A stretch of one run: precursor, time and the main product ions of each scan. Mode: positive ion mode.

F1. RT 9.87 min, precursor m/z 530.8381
strong (>30%): 158.967 226.953
medium (5-30%): 90.982 256.965 270.901 361.975 462.996
weak (<5%): 96.922 132.990 312.970 487.147

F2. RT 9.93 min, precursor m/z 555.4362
strong (>30%): 555.436
medium (5-30%): 186.054 216.922 273.183 274.179 327.232 329.219 418.981 534.519 552.626 553.359 553.852
weak (<5%): 226.898 278.279 328.222 416.862 420.953 485.371 551.633 552.268 552.539 553.567

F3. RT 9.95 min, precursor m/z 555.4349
strong (>30%): 327.227 555.435
medium (5-30%): 273.182 552.641 553.348
weak (<5%): 184.981 217.081 264.268 274.156 274.185 280.993 283.150 300.283 301.213 328.229 329.229 422.957 485.018 530.325 551.615 552.569 553.846

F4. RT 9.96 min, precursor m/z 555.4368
strong (>30%): 327.228 555.436
medium (5-30%): 273.182 328.229 552.631
weak (<5%): 264.271 274.185 535.538 553.303 553.367 553.846

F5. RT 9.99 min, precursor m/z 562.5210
strong (>30%): 559.466 560.390 560.472
medium (5-30%): 121.106 123.121 158.969 167.146 205.197 236.236 263.233 310.316 363.181 411.225 411.272 425.001 513.330 515.307 559.261 559.298 559.367 560.297 560.541

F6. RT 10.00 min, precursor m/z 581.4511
strong (>30%): 327.228 581.450
medium (5-30%): 264.267 299.198 300.201 564.543
weak (<5%): 139.110 171.146 283.283 310.282 324.369 325.217 325.277 327.283 340.216 435.946 524.973 565.548 567.563 578.656 578.707 579.410

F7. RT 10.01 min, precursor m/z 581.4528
strong (>30%): 299.197 327.228 581.452
medium (5-30%): 328.233
weak (<5%): 300.205 301.224 303.223 309.283 325.213 327.285 328.182 546.532 563.542 564.535 578.332 578.848 579.656

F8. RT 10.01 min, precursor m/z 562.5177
strong (>30%): 559.469 560.470 562.516
medium (5-30%): 119.090 207.178 263.240 281.251 282.280 559.384 560.395
weak (<5%): 83.055 97.108 158.966 167.151 246.234 264.249 277.216 306.247 415.202 515.313 532.873 545.494

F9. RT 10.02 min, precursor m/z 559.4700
strong (>30%): 559.470
medium (5-30%): 556.440 557.443
weak (<5%): 99.088 111.116 158.971 189.101 193.160 263.238 264.244 273.188 274.185 281.248 327.229 328.236 329.233 395.211 421.794 551.782 556.367 557.389 557.511

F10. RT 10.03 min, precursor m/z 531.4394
strong (>30%): 531.435
medium (5-30%): 226.951 331.263
weak (<5%): 87.052 90.982 206.988 219.216 226.899 264.267 277.214 305.263 312.171 324.129 331.204 333.273 490.950 529.297 529.381

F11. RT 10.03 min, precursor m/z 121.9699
strong (>30%): 121.970
medium (5-30%): 80.946

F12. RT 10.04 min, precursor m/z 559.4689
strong (>30%): 559.467
medium (5-30%): 83.090 111.120 135.124 189.166 245.226 263.241 556.435 557.449
weak (<5%): 97.106 109.107 121.108 139.150 179.146 181.168 203.181 266.259 511.146 517.002 517.083 519.244 556.503

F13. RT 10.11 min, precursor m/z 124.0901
strong (>30%): 124.091
weak (<5%): 83.067 96.083 107.066 121.967

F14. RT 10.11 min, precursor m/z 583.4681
strong (>30%): 325.213 581.450 583.466
medium (5-30%): 107.094 137.100 147.121 242.983 274.188 301.214 302.216 303.233 304.227 317.001 326.214 331.952 366.238 447.906 475.117 515.306 555.608 581.368 581.557

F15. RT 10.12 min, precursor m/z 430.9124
strong (>30%): 226.955
medium (5-30%): 90.981 158.971 165.092 176.086 294.969 300.885 331.961 354.191 362.923 428.370 428.989 429.290 429.323 429.376
weak (<5%): 91.976 160.970 289.112 360.995 401.342 428.229 428.314

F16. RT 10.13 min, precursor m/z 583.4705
strong (>30%): 301.217 325.214 581.452 583.469
medium (5-30%): 158.959 302.211 303.230 305.240
weak (<5%): 90.982 263.242 300.212

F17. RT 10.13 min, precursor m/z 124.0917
strong (>30%): 124.091
weak (<5%): 83.066 96.084

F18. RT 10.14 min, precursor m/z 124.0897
strong (>30%): 124.091
weak (<5%): 83.067 100.952

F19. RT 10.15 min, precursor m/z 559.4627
strong (>30%): 559.470
medium (5-30%): 97.107 281.249 282.276 557.400 557.453
weak (<5%): 137.100 139.155 147.129 149.102 149.135 163.152 179.142 193.156 263.235 268.293 303.228 337.099 490.966 538.342 557.364 557.517

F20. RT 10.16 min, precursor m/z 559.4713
strong (>30%): 557.462 559.470
medium (5-30%): 263.236 281.254
weak (<5%): 123.086 134.111 167.149 169.116 245.241 262.245 283.263 303.237 414.975 443.284 557.329

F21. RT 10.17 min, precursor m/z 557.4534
strong (>30%): 557.450
medium (5-30%): 203.078 303.236 555.421
weak (<5%): 115.966 147.018 154.995 170.042 216.924 218.920 256.269 266.269 270.287 285.026 318.213 420.883 424.992 455.793 488.873 518.443 536.363 554.822

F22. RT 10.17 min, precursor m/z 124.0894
strong (>30%): 124.091
weak (<5%): 83.064 84.084 96.059 107.065

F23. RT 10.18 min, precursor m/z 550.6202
strong (>30%): 140.976 211.102 290.978 296.340 298.348 299.349 327.229 415.029 478.358 480.924 501.521 547.316 548.354
medium (5-30%): 170.022 241.101 246.758 279.157 290.150 298.300 299.194 316.151 547.371

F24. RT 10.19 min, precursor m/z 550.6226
strong (>30%): 550.629
medium (5-30%): 298.345
weak (<5%): 124.049 218.933 226.957 243.948 251.132 276.952 299.349 347.027 379.915 438.945 440.934 442.393 444.259 472.984 482.205 507.312 511.222 547.303 547.334 549.117

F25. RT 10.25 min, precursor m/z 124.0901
strong (>30%): 124.091
weak (<5%): 83.068 109.087 110.946

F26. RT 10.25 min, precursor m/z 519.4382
strong (>30%): 519.440
medium (5-30%): 99.950 101.077 226.951 249.071 269.136 270.308 319.261 320.094 321.288 325.138 326.888 338.058 352.926 369.348 407.062 461.311 471.175 516.348 516.392 517.334 517.367

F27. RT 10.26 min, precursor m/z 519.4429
strong (>30%): 519.438
medium (5-30%): 80.948 82.949 90.977 171.007 182.991 190.901 224.168 226.952 240.269 255.060 273.074 334.995 386.961 417.444 449.994 463.805 517.305 517.354 517.522
weak (<5%): 499.366

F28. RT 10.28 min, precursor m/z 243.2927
strong (>30%): 243.290
medium (5-30%): 85.107 107.973 133.977 158.965 162.107 169.204 179.981

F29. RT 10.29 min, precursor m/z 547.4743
strong (>30%): 298.347 545.460 547.478
medium (5-30%): 101.067 204.983 221.936 226.959 251.239 297.329 298.305 301.158 305.235 314.947 344.829 344.909 387.247 445.327 498.897 508.967 533.483 542.540 544.517

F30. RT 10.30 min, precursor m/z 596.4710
strong (>30%): 226.953 313.211 327.230 362.924 430.899 596.468
medium (5-30%): 90.982 120.990 140.975 228.951 235.961 241.210 251.116 257.217 265.253 311.301 314.221 324.899 515.276 593.424 593.473 594.596

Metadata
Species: Homo sapiens
Instrument: impact
Time: day 2
Material: feces
Method: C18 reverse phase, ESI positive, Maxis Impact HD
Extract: ethanol-water (9:1)
Clinical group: healthy
Project: Malawi Legume Study
Keywords: Stool, metabolomics
